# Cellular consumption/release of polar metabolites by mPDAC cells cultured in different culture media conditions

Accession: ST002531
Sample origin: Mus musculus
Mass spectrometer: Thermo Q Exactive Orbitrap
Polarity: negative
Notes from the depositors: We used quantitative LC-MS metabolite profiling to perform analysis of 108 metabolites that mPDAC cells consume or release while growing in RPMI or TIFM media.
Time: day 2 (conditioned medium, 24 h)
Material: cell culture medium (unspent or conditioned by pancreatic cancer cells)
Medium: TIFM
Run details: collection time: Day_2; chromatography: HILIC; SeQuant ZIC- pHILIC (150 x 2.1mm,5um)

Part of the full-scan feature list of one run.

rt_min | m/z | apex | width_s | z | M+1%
7.27 | 224.025 | 1.1e5 | 35 | - | -
7.27 | 196.024 | 6.7e4 | 22 | - | -
7.27 | 229.042 | 6.6e4 | 27 | - | -
7.27 | 128.026 | 6.1e4 | 18 | - | -
7.27 | 201.041 | 4.3e4 | 16 | - | -
7.27 | 159.425 | 2.9e4 | 29 | - | -
7.27 | 127.999 | 2.6e4 | 11 | - | -
7.27 | 294.403 | 2.4e4 | 16 | - | -
7.27 | 586.763 | 2.3e4 | 16 | - | -
7.29 | 303.003 | 2.3e5 | 36 | - | -
7.29 | 128.056 | 4.4e4 | 24 | - | -
7.29 | 350.364 | 2.8e4 | 4 | - | -
7.31 | 297.000 | 1.2e5 | 31 | - | -
7.31 | 90.030 | 4.1e4 | 8 | - | -
7.31 | 385.997 | 2.5e4 | 7 | - | -
7.33 | 142.984 | 2.9e4 | 22 | - | -
7.33 | 108.007 | 2.6e4 | 26 | - | -
7.33 | 152.979 | 2.6e4 | 12 | - | -
7.33 | 107.017 | 2.2e4 | 29 | - | -
7.35 | 273.885 | 8.3e4 | 74 | - | -
7.35 | 143.917 | 6.7e4 | 42 | - | -
7.35 | 163.083 | 4.7e4 | 12 | - | -
7.35 | 637.949 | 3.1e4 | 17 | - | -
7.37 | 84.991 | 1.5e5 | 25 | - | -
7.37 | 361.041 | 9.4e4 | 10 | - | -
7.37 | 91.008 | 6.3e4 | 8 | - | -
7.37 | 93.009 | 6.2e4 | 13 | - | -
7.37 | 244.961 | 3.5e4 | 11 | - | -
7.37 | 208.030 | 2.6e4 | 8 | - | -
7.37 | 193.301 | 2.2e4 | 10 | - | -
7.39 | 112.987 | 9.6e4 | 12 | - | -
7.39 | 194.098 | 7.1e4 | 6 | - | -
7.39 | 91.007 | 6.0e4 | 7 | - | -
7.39 | 274.883 | 4.9e4 | 72 | - | -
7.39 | 128.981 | 4.2e4 | 19 | - | -
7.39 | 270.891 | 3.0e4 | 43 | - | -
7.39 | 200.955 | 2.8e4 | 10 | - | -
7.39 | 130.985 | 2.5e4 | 6 | - | -
7.39 | 499.153 | 2.2e4 | 40 | - | -
7.39 | 256.929 | 2.0e4 | 18 | - | -
7.41 | 278.932 | 6.3e4 | 10 | - | -
7.41 | 256.088 | 6.2e4 | 25 | - | -
7.41 | 219.965 | 4.6e4 | 13 | - | -
7.41 | 141.987 | 4.1e4 | 28 | - | -
7.41 | 80.975 | 2.9e4 | 29 | - | -
7.43 | 149.048 | 1.6e5 | 8 | - | -
7.43 | 317.998 | 1.4e5 | 7 | 1 | 17
7.43 | 88.005 | 1.2e5 | 28 | - | -
7.43 | 320.014 | 7.7e4 | 8 | - | -
7.43 | 126.021 | 6.8e4 | 8 | - | -
7.43 | 151.064 | 6.4e4 | 11 | - | -
7.43 | 131.037 | 5.1e4 | 8 | - | -
7.43 | 79.031 | 4.6e4 | 29 | - | -
7.43 | 323.015 | 4.6e4 | 8 | - | -
7.43 | 159.060 | 3.8e4 | 8 | - | -
7.43 | 150.964 | 3.7e4 | 29 | - | -
7.43 | 121.005 | 3.3e4 | 7 | - | -
7.43 | 220.962 | 2.8e4 | 16 | - | -
7.43 | 380.908 | 2.6e4 | 34 | - | -
7.43 | 114.021 | 2.3e4 | 17 | - | -
7.45 | 137.037 | 1.9e5 | 8 | 1 | 8
7.45 | 119.036 | 1.6e5 | 8 | - | -
7.45 | 190.957 | 4.5e4 | 20 | - | -
7.45 | 176.004 | 4.4e4 | 8 | - | -
7.45 | 136.041 | 3.8e4 | 30 | - | -
7.45 | 159.491 | 3.1e4 | 13 | - | -
7.45 | 326.911 | 2.7e4 | 19 | - | -
7.45 | 181.021 | 2.3e4 | 6 | - | -
7.45 | 179.087 | 2.2e4 | 11 | - | -
7.45 | 168.974 | 2.1e4 | 13 | - | -
7.45 | 176.058 | 2.1e4 | 12 | - | -
7.47 | 197.105 | 2.4e5 | 19 | - | -
7.47 | 237.952 | 4.2e4 | 22 | - | -
7.47 | 104.027 | 2.2e4 | 5 | - | -
7.47 | 189.042 | 2.1e4 | 11 | - | -
7.49 | 298.959 | 2.0e5 | 8 | - | -
7.49 | 102.020 | 1.6e5 | 11 | - | -
7.49 | 182.059 | 3.3e4 | 10 | - | -
7.49 | 243.064 | 3.0e4 | 10 | - | -
7.49 | 335.905 | 2.8e4 | 43 | - | -
7.49 | 299.959 | 2.3e4 | 8 | - | -
7.51 | 76.971 | 1.4e5 | 8 | - | -
7.51 | 173.083 | 9.8e4 | 11 | - | -
7.51 | 275.987 | 4.7e4 | 10 | - | -
7.51 | 376.937 | 4.4e4 | 8 | - | -
7.51 | 126.988 | 3.1e4 | 8 | - | -
7.51 | 209.936 | 2.1e4 | 23 | - | -
7.51 | 94.977 | 2.0e4 | 14 | - | -
7.51 | 314.933 | 2.0e4 | 18 | - | -
7.53 | 411.093 | 9.1e4 | 30 | 1 | 21
7.53 | 127.949 | 3.8e4 | 10 | - | -
7.53 | 290.896 | 3.5e4 | 32 | - | -
7.53 | 252.094 | 2.5e4 | 12 | - | -
7.53 | 376.894 | 2.1e4 | 31 | - | -
7.55 | 254.884 | 1.3e5 | 44 | - | -
7.55 | 336.901 | 9.3e4 | 38 | 1 | 31
7.55 | 350.863 | 8.0e4 | 71 | - | -
7.55 | 277.966 | 6.3e4 | 40 | - | -
7.55 | 161.068 | 5.8e4 | 10 | - | -
7.55 | 234.923 | 4.5e4 | 18 | - | -
7.55 | 358.883 | 3.2e4 | 31 | - | -
7.57 | 252.886 | 1.3e5 | 42 | - | -
7.57 | 259.078 | 9.5e4 | 10 | 1 | 19
7.57 | 210.933 | 8.5e4 | 18 | - | -
7.57 | 292.894 | 5.8e4 | 17 | - | -
7.57 | 228.934 | 5.6e4 | 32 | - | -
7.57 | 433.044 | 3.7e4 | 10 | - | -
7.57 | 133.015 | 3.6e4 | 13 | - | -
7.57 | 215.069 | 3.4e4 | 13 | - | -
7.57 | 155.948 | 2.9e4 | 14 | - | -
7.57 | 199.956 | 2.3e4 | 7 | - | -
7.57 | 339.203 | 2.2e4 | 24 | - | -
7.57 | 152.004 | 2.2e4 | 11 | - | -
7.57 | 137.992 | 2.1e4 | 25 | - | -
7.59 | 154.949 | 2.3e5 | 37 | - | -
7.59 | 199.039 | 2.0e5 | 11 | 1 | 7
7.59 | 174.956 | 1.9e5 | 38 | - | -
7.59 | 310.905 | 1.8e5 | 19 | - | -
7.59 | 313.934 | 9.7e4 | 37 | - | -
7.59 | 236.955 | 5.0e4 | 38 | - | -
7.59 | 270.113 | 4.4e4 | 13 | - | -
7.59 | 233.976 | 3.5e4 | 19 | - | -
7.59 | 312.901 | 3.3e4 | 14 | - | -
7.59 | 137.942 | 2.7e4 | 16 | - | -
7.59 | 157.027 | 2.6e4 | 17 | - | -
7.59 | 365.991 | 2.2e4 | 8 | - | -
7.59 | 406.905 | 2.0e4 | 32 | - | -
7.61 | 166.027 | 1.8e5 | 10 | - | -
7.61 | 373.006 | 1.0e5 | 10 | - | -
7.61 | 75.009 | 6.1e4 | 16 | - | -
7.61 | 414.879 | 3.8e4 | 23 | - | -
7.61 | 370.872 | 3.6e4 | 20 | 1 | 39
7.61 | 339.994 | 3.4e4 | 7 | - | -
7.61 | 362.061 | 2.9e4 | 18 | - | -
7.61 | 311.954 | 2.5e4 | 16 | - | -
7.61 | 103.023 | 2.4e4 | 10 | - | -
7.61 | 127.077 | 2.2e4 | 11 | - | -
7.61 | 436.861 | 2.2e4 | 32 | - | -
7.63 | 263.146 | 8.4e4 | 12 | - | -
7.63 | 134.974 | 2.9e4 | 32 | - | -
7.63 | 336.010 | 2.8e4 | 12 | - | -
7.63 | 115.005 | 2.8e4 | 18 | - | -
7.63 | 115.922 | 2.4e4 | 31 | - | -
7.63 | 257.927 | 2.4e4 | 16 | - | -
7.63 | 292.036 | 2.3e4 | 11 | - | -
7.63 | 261.139 | 2.2e4 | 10 | - | -
7.63 | 396.868 | 2.0e4 | 14 | - | -
7.65 | 171.068 | 2.2e5 | 12 | 1 | 13
7.65 | 76.971 | 2.0e5 | 12 | - | -
7.65 | 128.073 | 1.7e5 | 12 | - | -
7.65 | 137.988 | 1.3e5 | 23 | - | -
7.65 | 116.077 | 4.8e4 | 8 | - | -
7.65 | 311.904 | 4.1e4 | 18 | - | -
7.65 | 212.061 | 3.6e4 | 12 | - | -
7.65 | 291.039 | 3.2e4 | 7 | - | -
7.65 | 368.017 | 2.8e4 | 11 | - | -
7.67 | 121.089 | 2.5e5 | 12 | - | -
7.67 | 162.044 | 1.0e5 | 11 | - | -
7.67 | 241.107 | 4.9e4 | 12 | - | -
7.67 | 145.027 | 2.9e4 | 10 | - | -
7.67 | 124.003 | 2.7e4 | 32 | - | -
7.67 | 206.952 | 2.4e4 | 34 | - | -
7.67 | 169.851 | 2.1e4 | 18 | - | -
7.69 | 259.132 | 3.6e4 | 13 | - | -
7.69 | 143.109 | 3.3e4 | 16 | - | -
7.69 | 297.920 | 2.7e4 | 26 | - | -
7.69 | 195.161 | 2.0e4 | 5 | - | -
7.71 | 151.020 | 7.5e4 | 5 | - | -
7.71 | 249.105 | 5.3e4 | 11 | - | -
7.71 | 159.068 | 3.6e4 | 18 | - | -
7.71 | 192.035 | 2.3e4 | 22 | - | -
7.71 | 117.070 | 2.3e4 | 11 | - | -
7.73 | 244.966 | 3.2e4 | 32 | - | -
7.73 | 220.938 | 3.1e4 | 31 | - | -
7.73 | 81.046 | 2.8e4 | 32 | - | -
7.73 | 865.178 | 2.4e4 | 14 | - | -
7.75 | 360.891 | 2.2e4 | 26 | - | -
7.77 | 173.010 | 9.1e4 | 12 | - | -
7.77 | 250.953 | 4.9e4 | 10 | - | -
7.77 | 285.088 | 4.2e4 | 13 | - | -
7.77 | 290.022 | 2.9e4 | 13 | - | -
7.77 | 164.985 | 2.7e4 | 28 | - | -
7.77 | 255.883 | 2.2e4 | 36 | - | -
7.77 | 160.951 | 2.0e4 | 32 | - | -
7.79 | 152.024 | 2.3e5 | 14 | 1 | 6
7.79 | 280.071 | 8.4e4 | 16 | 1 | 17
7.79 | 389.161 | 6.0e4 | 14 | - | -
7.79 | 256.034 | 4.5e4 | 14 | - | -
7.79 | 162.962 | 4.1e4 | 32 | - | -
7.79 | 235.010 | 3.7e4 | 12 | - | -
7.79 | 637.940 | 3.0e4 | 14 | - | -
7.79 | 323.033 | 2.8e4 | 11 | - | -
7.79 | 420.858 | 2.4e4 | 12 | - | -
7.79 | 157.125 | 2.3e4 | 40 | - | -
7.79 | 108.021 | 2.1e4 | 12 | - | -
7.79 | 94.987 | 2.0e4 | 20 | - | -
7.81 | 76.971 | 2.0e5 | 6 | - | -
7.81 | 325.044 | 5.3e4 | 11 | - | -
7.81 | 160.027 | 4.3e4 | 8 | - | -
7.81 | 137.941 | 2.4e4 | 6 | - | -
